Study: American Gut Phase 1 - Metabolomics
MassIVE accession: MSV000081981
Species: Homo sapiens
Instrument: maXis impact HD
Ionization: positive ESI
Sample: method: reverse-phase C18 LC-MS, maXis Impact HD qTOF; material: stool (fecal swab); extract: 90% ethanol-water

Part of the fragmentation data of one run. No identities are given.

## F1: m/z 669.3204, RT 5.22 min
DOMINANT: 357.1477	358.1461
INTERMEDIATE: 432.4151	375.1576	232.1479	403.1806	298.1733	169.1181	360.1409	637.1686	394.2238	433.1922	436.4862	143.1033	321.1447	487.3698	628.3777	186.0197	303.0191	534.2800	651.0773	667.3664	380.0692	572.3641	611.7709	627.4075	232.1782	370.1513	515.5706	642.8016
MINOR: 189.1086	197.1516	229.1878	305.9958	489.3332	658.3803

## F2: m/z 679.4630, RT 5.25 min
DOMINANT: 679.4660
INTERMEDIATE: 677.3876	133.0849	652.3981	537.2841	411.1926	311.2252
MINOR: 643.1007	260.1646	534.1362	677.2678	87.0365	243.1138	335.1707	455.0534	178.9195	253.2092	331.1720	411.2572	487.1618	358.1606	129.0692	615.3038	625.2347	199.0189	203.1860	441.2200	505.2379	199.1439	357.1406	412.2072	557.3573	616.0576	617.3855	637.2355	676.5340

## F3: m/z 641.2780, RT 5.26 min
DOMINANT: 641.2827
INTERMEDIATE: 639.3037	581.2545	199.1500	259.1671	582.2617	133.0851	579.2696	521.2380	129.0678
MINOR: 459.2431	477.2148	109.0608	200.1535	638.2968	314.2270	91.0512	507.2952	117.0728	197.1386	580.9046	578.3990	572.7957	124.9392	171.1333	312.1978	406.1599	146.9731	187.1483	212.1382	401.1933	145.0988	260.1730	310.7211	358.2242	118.0718

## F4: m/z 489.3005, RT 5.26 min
DOMINANT: 489.3057	449.1615
INTERMEDIATE: 426.1371	175.1094	149.0942	240.9580	421.1402	487.3299	403.1318	175.0196	445.1489	351.1355	357.3509	435.8129	185.1541	367.1036	487.2784	165.0388	351.2174	444.1450	175.1483	483.1377	150.9820	373.1404	404.1311	433.2057	465.1362	138.0997	388.1492
MINOR: 261.1280	272.9854	182.0545	189.0320	385.1002	194.0040	254.9838

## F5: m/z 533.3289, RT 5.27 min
DOMINANT: 533.3270
INTERMEDIATE: 531.3535	530.3409	218.1380	310.1263	476.2254	385.1713	437.2584	375.1488
MINOR: 109.0967	297.0933	512.2195	177.1091	232.1774	398.2674	313.1571	145.0935	314.1890	327.7140	189.1228	224.9521	333.1777	425.1286	485.1372	177.1295	366.1510	458.2785	524.0668	525.6091	439.0290	471.1569	497.2769	191.0672	186.1570	281.1054	293.2202

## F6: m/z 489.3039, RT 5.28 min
DOMINANT: 489.3015	487.3210	444.1508	426.1389	445.1552
INTERMEDIATE: 383.1003	437.1813	403.1203	335.2387	380.1031	385.1239	391.1613	455.7947	93.0642	103.0536	185.1494	362.2609	310.3219	427.2301	339.1796	472.4018	231.1759	399.1214	421.1269	325.0726	382.0757	446.1417	113.0282	261.1942	134.1061	247.1775	324.9612	383.0463	408.1320	175.1224	308.0119

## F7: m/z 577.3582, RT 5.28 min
DOMINANT: 577.3529
INTERMEDIATE: 575.3774	574.3374	185.1516	323.2560	98.9831	187.1600	517.2559	423.1149	574.3824	99.0813	255.1657
MINOR: 227.2048	499.3597	575.2418	402.0413	454.0461	547.5381	199.1425	163.1449	437.2406	233.1550	387.2375	547.3243	279.0743	379.2812	401.2013	437.1309	557.3806	451.1272	574.4827	95.0814	149.1330	525.2754	393.2277	211.0318

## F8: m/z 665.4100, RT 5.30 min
DOMINANT: 665.4090
INTERMEDIATE: 357.1463	663.4262	335.1650	662.4114	180.1060	512.7786	663.3758
MINOR: 89.0609	133.9703	632.2576	662.2917	323.2579	524.8286	565.2927	288.1358	321.2400	325.1426	451.2934	498.1748	163.0536	165.1266	372.9476	662.0446	338.8465	339.2971	387.1512	423.2675	564.2598	336.1680	574.2255	87.0408	647.4370	267.1920	340.2590	501.1307

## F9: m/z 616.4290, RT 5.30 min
DOMINANT: 185.1523	245.9355	616.4270	393.9672	477.9902	475.9891	329.9598	243.9387	309.9503	540.0038	274.9351	212.9155
INTERMEDIATE: 558.0141	225.9270	265.9474	290.9238	497.2774	227.9356	248.9104	246.9207	270.9190	289.9444	351.9536	415.9650	289.1558	228.9046	250.9122	336.9519	89.0597	109.0615	349.9637	556.3942	184.9723	245.9922	331.9499	229.1061

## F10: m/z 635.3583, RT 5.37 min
DOMINANT: 635.3609	633.3737
INTERMEDIATE: 377.2307	269.2070	633.2955	579.2705	557.2857	302.1551	616.9656	91.0525	120.0978	615.8348	199.1470	526.9386	195.0106	387.1478	407.2372	604.0695	196.0883	193.1485	457.1789	483.0800	553.3156	553.3878	145.0980	339.2456	514.2971	632.3543	331.1879	391.1931	117.0676	161.0927	271.1531	629.7676
MINOR: 132.0906	345.2058

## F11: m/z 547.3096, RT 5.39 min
DOMINANT: 547.3067
MINOR: 357.1487	501.0884	171.1369	133.0840	487.2979	227.1347	182.1100	514.8432	213.0521	227.1960	151.0719	172.1434	251.2207	502.3144	120.0784	544.2330	131.0694	167.1491	323.2642	528.7529	545.3085	198.1556	536.2930	111.0615	269.1519	357.1911	422.2141	133.1042	149.0564	316.1394	389.1598	403.1907	477.1556	163.1485	279.1872

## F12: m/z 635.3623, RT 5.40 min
DOMINANT: 635.3606
INTERMEDIATE: 633.4112	633.3822	632.3941	211.0435	269.2101
MINOR: 153.0382	171.0111	437.2463	602.3607	159.1129	232.1207	339.1660	558.3311	87.0454	188.1519	261.2125	458.2631	437.2018	95.0490	275.1659	325.2437	539.8080	633.3072	199.1264	227.2049	248.1327	585.2676	632.2878	91.0540	177.1095	323.2503	241.1764	275.2043	304.8956	307.7191

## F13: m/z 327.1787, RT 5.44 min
DOMINANT: 327.1773
INTERMEDIATE: 149.0934	185.0266	165.0525	242.0451	171.0151	149.1294	207.1764	131.0819	104.0603	257.1909	267.1987	271.1292
MINOR: 114.1335	173.0241

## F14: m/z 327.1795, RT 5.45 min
DOMINANT: 327.1775
INTERMEDIATE: 185.0288	91.0519
MINOR: 311.2047	172.0827	183.1433	265.1429	187.1496	207.9241	304.0664	324.2704	145.0957	189.0709	323.2479	95.0832	171.0085	309.2369	325.2583	217.0566	249.1204	199.0372	285.1541	205.1869	231.0773	307.2511

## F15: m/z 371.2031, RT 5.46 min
DOMINANT: 371.2040
INTERMEDIATE: 324.0471	196.9380	91.0503	349.1688	173.9913	326.0256	282.2565	328.1946	346.2134	181.0150	107.0856	339.8922	352.2867
MINOR: 190.0753	113.0236	167.9387	183.0054	281.2436

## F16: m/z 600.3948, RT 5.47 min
DOMINANT: 171.1373	600.4001	87.0425	597.3098
INTERMEDIATE: 597.3710	455.1836	135.1154	597.2559	397.0883	134.0846	525.0873	229.1428	598.8621	514.3142	381.1333	123.0769	228.2005	595.3263	136.9182	291.1901	361.1690	199.0822	347.2432	121.0992	287.1598	445.2385	527.2731	555.1937	110.1033	169.1250	162.0847	172.1357	200.1786	461.1738	567.3047	125.0973

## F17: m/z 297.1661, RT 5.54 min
DOMINANT: 297.1679
INTERMEDIATE: 279.2254	98.1072	195.0183	111.0771	277.1439	265.1269	281.0478	295.2634

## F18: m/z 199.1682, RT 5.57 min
DOMINANT: 199.1673
MINOR: 85.0985	88.0733	83.0815	96.0846	154.1322	130.1161	189.0158	81.0679	166.0466	170.9743	148.9530	89.9531

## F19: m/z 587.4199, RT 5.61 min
DOMINANT: 199.1683
INTERMEDIATE: 569.3899	200.1716	587.4211
MINOR: 133.0844	570.3942	89.0578	177.1115	419.2256	201.1722	331.2457

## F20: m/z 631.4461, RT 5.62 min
DOMINANT: 199.1684
INTERMEDIATE: 200.1716	631.4465	613.4151	133.0845
MINOR: 89.0580	614.4224	177.1106	463.2522

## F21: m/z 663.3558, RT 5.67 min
DOMINANT: 663.3569	661.4217
INTERMEDIATE: 133.0843	149.0896	227.2042	660.3435	89.0579	157.0993	285.2246	465.1906	339.2671	607.3002	200.1684	347.2147	435.1969	617.7806	159.1180	199.1732	625.2325	201.1555	446.7240	644.3828	253.1248	375.2287	185.1296	289.0912	473.7851	483.7773	548.2903	605.3546	631.4373	640.8344	119.0828	124.0792	199.1225	604.2033

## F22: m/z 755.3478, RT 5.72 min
DOMINANT: 753.3619	755.3508	751.4101	119.0820
INTERMEDIATE: 752.3654	752.4474	752.4944	695.3324	636.3162	197.1348	753.4227	135.0439	653.3283	281.2478	693.3499	110.0989	299.0691	697.3652	753.4727	313.2115	455.2362	199.1309	635.3105	663.4396	231.0564	513.3013	515.2616	117.0709	582.2862	170.1031	181.0988	454.2662	503.3141	710.4351	653.2673	415.6655

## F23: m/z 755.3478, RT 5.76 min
DOMINANT: 755.3522	753.3706	695.3200
INTERMEDIATE: 752.3962	515.2592	87.0422	695.3644	396.2178	753.5107	455.2457	633.3280	693.3369	323.8745	573.3049	635.3099	133.0896	142.0919	199.1679	313.2143	527.1498	173.1365	224.7806	281.2483	304.1516	592.3166	682.0457	253.1963	319.1600	339.2571	696.3216	95.0630	435.7465	545.3578	251.0840	156.0930	245.1574

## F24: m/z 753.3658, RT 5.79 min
DOMINANT: 753.3709	751.3942	89.0593
INTERMEDIATE: 393.2371	695.3365	635.3043	693.3531	663.4545	183.1169	281.2433	253.2004	373.2356	157.0987	516.2720	184.1218	633.3157	171.0856	467.9090	212.1616	232.1234	694.3597	705.9278	131.0840	453.2625	673.3443	750.3745	750.4693	213.1656	251.1712	337.2211	513.2908	573.3220	695.2725	229.1924	171.1090	331.2342

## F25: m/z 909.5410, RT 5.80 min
DOMINANT: 909.5377
INTERMEDIATE: 907.5361	215.1255	281.2500	905.6011	906.5989	699.4227	549.8380	171.1449	216.1440	907.4014	227.2047	371.1976
MINOR: 166.0951	477.8083	579.4239	875.4154	241.1428	791.9752	890.6457	906.4531	900.7429	172.1344	245.1332	245.8807	443.1114	395.2277	574.7997	729.8885	877.5633	739.3959	865.0284	906.5391	175.0756	197.1262	569.1042

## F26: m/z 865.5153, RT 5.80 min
DOMINANT: 865.5132
INTERMEDIATE: 171.1355	862.5457	227.2023	281.2467	677.4048
MINOR: 551.3156	217.1117	499.0967	721.3997	799.3573	433.2341	709.3812	148.0779	259.1548	861.4893	863.5409	371.1758	825.0085	398.9990	135.0204	303.1813	216.1287	311.2250	335.1711	575.3201	577.0424	661.3290	695.3801	721.2826	743.5128	683.0798	689.3710	863.3519	195.1322	323.2572

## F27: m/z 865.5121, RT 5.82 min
DOMINANT: 865.5146
INTERMEDIATE: 215.1268	863.5274	172.1390	862.5771
MINOR: 861.5453	171.1343	552.6293	265.1182	445.3230	781.5137	805.8214	221.1315	863.0120	89.0591	134.0869	370.7492	281.2431	550.1529	656.0223	303.1829	782.5140	437.1807	591.2960	602.0661	668.3288	781.9744	113.0509	116.0748	199.1329	367.2222	517.2849	556.4471	664.3083	112.1187	119.0838

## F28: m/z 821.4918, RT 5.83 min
DOMINANT: 821.4857
INTERMEDIATE: 817.5370	171.1345	215.1336
MINOR: 819.5157	279.2082	216.1323	272.1794	103.0789	253.1926	89.0605	677.3602	701.5043	198.1394	225.7389	454.1657	172.1428	697.3893	402.0356	437.2476	759.3865	777.4755	125.0952	386.1790	210.1021	398.2845	281.1197	741.5441	87.0422	117.0883	182.1035	411.1863	637.3998	227.1815	319.0101	386.2527

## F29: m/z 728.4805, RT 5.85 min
DOMINANT: 171.1366	728.4817	215.1268
INTERMEDIATE: 89.0603	297.2401	385.1729	259.1532	197.1170	303.1771	199.1309	298.2468	172.1370	725.4202	313.2141	371.1774	281.2310	725.3854	97.1052	353.3652
MINOR: 255.1049	384.1230	609.8738	141.0295	155.1118	325.2728	216.1362	726.4321	109.1019	253.1858	299.2548	158.1049	238.0095	314.2489	440.2307	486.9894	159.1027

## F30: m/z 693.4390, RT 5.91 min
DOMINANT: 693.4377
INTERMEDIATE: 691.4592	690.4519	689.4349	517.2872
MINOR: 635.3347	637.3020	213.1856	315.2359	548.3704	575.3128	345.1855	375.2266	243.1794	321.1367	508.2352	513.2790	131.0880	576.3394	121.1024	345.0457	431.2704	603.1923	173.0185	464.8891	577.2994	117.0683	171.1330	231.0356	395.2510	91.0546	229.1921	429.1101	570.3271	659.3485	89.0539

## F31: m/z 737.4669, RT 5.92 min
DOMINANT: 737.4659	734.4719	735.4937
INTERMEDIATE: 733.4728	213.1824	733.4071	89.0584	320.8626
MINOR: 556.3564	198.1487	325.1916	573.3617	626.0444	675.3553	664.2772	688.4443	385.1753	417.7768	147.0765	521.6594	592.3989	625.3969	680.7039	183.1055	275.1931	339.2829	659.4634	373.2030	412.2144	513.3029	734.3881	214.1870	563.3964	171.1375	378.1946	399.2868

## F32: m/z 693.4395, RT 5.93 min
DOMINANT: 693.4410	691.4539	690.4434
INTERMEDIATE: 637.3129	689.4520	635.3443	575.3082	147.1173	691.3991	481.2600	258.2439	375.2510	665.2006	187.1524	214.1941	553.3358
MINOR: 435.2726	690.9466	517.2793	550.5054	515.2829	191.1177	260.1754	455.2807	178.1209	555.3138	689.3245	346.2755	397.2380	554.3391	681.3948	243.1493	315.2361	515.3163	521.0062	146.0928

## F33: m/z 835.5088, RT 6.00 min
DOMINANT: 835.5099	737.4909	279.2046
INTERMEDIATE: 339.2463	780.3986	89.0590	175.1339	832.5627	781.3578	173.1345	832.4592	360.1512	738.4907	759.5538	185.1275	155.0837	452.1727	337.2585	357.2605	759.3709	816.7881	159.0774	165.0674	523.1372	168.0694	171.1355	539.2974	167.0865	210.1168	277.0992	525.2974	129.0603	137.1344	200.1467	241.1862	411.1406

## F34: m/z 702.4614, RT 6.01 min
DOMINANT: 199.1676	702.4685
INTERMEDIATE: 200.1699	277.0037	221.1364	699.3442	699.4519	403.2015	700.4293	327.2271	373.2531	155.0984	661.0735	272.2420	397.2453	568.3113	600.5660	185.0704	262.8936	567.3717	260.1653	331.1779	125.0323	545.2897	698.6301	131.0657	155.1385	193.0405	433.1923	519.3351	573.7808	621.4449
MINOR: 145.0980	147.1144	277.2177	177.1165

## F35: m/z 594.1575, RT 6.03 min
DOMINANT: 199.1681	301.1493	577.1357	591.0204	591.3677	149.0224	297.2427	133.0833
INTERMEDIATE: 166.0923	200.1694	257.9882	592.3577	193.0506	578.1367	531.3318	412.7751	591.0585	180.1060	125.0767	157.0854	422.7283	233.1373	160.1150	519.3140	574.8141	330.7305	438.2304	204.1831	321.1886	111.1087	573.0386	164.0692	243.1532	465.2582	535.2868	199.0941

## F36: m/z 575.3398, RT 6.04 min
DOMINANT: 575.3415
INTERMEDIATE: 572.3593	573.3583	297.2473	175.0985	177.1118
MINOR: 209.0437	149.0216	145.0956	98.9073	381.0107	155.1017	552.9938	188.1067	523.2069	505.2903	564.0023	352.7044	386.1046	458.3156	166.0901	339.1887	146.0953	273.1756	289.6846	379.2371	89.0579	242.9495	133.0990	151.1525	172.9980	299.1568	317.1864	342.1502	486.8928	529.1301

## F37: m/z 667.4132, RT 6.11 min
DOMINANT: 133.0836	667.4036	89.0580	665.4220	177.1106	247.2029	166.0920	665.7592	221.1369	291.2329	451.2327	168.1055
INTERMEDIATE: 664.4234	144.0768	333.2251	87.0430	254.1435	232.1267	127.1449	659.7423	406.2440	407.1901	333.7210	661.7378	199.0957	233.1486	377.2316	147.0799	121.0661	265.1669	85.1000	639.3694	188.0979

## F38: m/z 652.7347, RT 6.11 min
DOMINANT: 652.7389	133.0831	89.0576	650.7480	221.1388	121.0642	177.1087	188.1017	265.1615	495.2615	247.2098	80.0537	166.0895	291.2297	127.1468	85.0990	647.0649	232.1297	87.0442	155.0980	175.0927
INTERMEDIATE: 171.1391	289.1841	317.2544	407.2002	651.0728	124.0787	117.0880	233.1270	405.9139	165.0899	452.2423	333.7188	639.3578

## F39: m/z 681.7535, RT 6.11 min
DOMINANT: 681.7559	133.0841	89.0580	177.1102	407.2040	166.0892	680.0973	265.1640	227.2009	676.0701
INTERMEDIATE: 144.0742	679.4487	678.4312	675.0982	247.2015	320.1808	221.1354	507.2750	121.0632	679.7477	291.2294	191.1089	267.1790	146.0926	198.1290	297.2446	311.2157	674.4296	113.0591	232.1241	277.1791	640.3646	676.7421	672.4423

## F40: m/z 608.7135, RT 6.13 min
DOMINANT: 89.0584	133.0847	608.7093	227.1997	177.1122	606.7245	603.3668	85.0996	232.1323	87.0419	144.0747
INTERMEDIATE: 291.2322	188.1024	210.1222	451.2321	121.0618	607.0573	247.2040	166.0891	265.1638	601.0486	399.2635	602.7043	309.1836	254.1423	221.1361	147.0774	124.0775	102.0653	127.1511	122.0623	495.2528	146.0922	155.0972	407.2078	199.1202
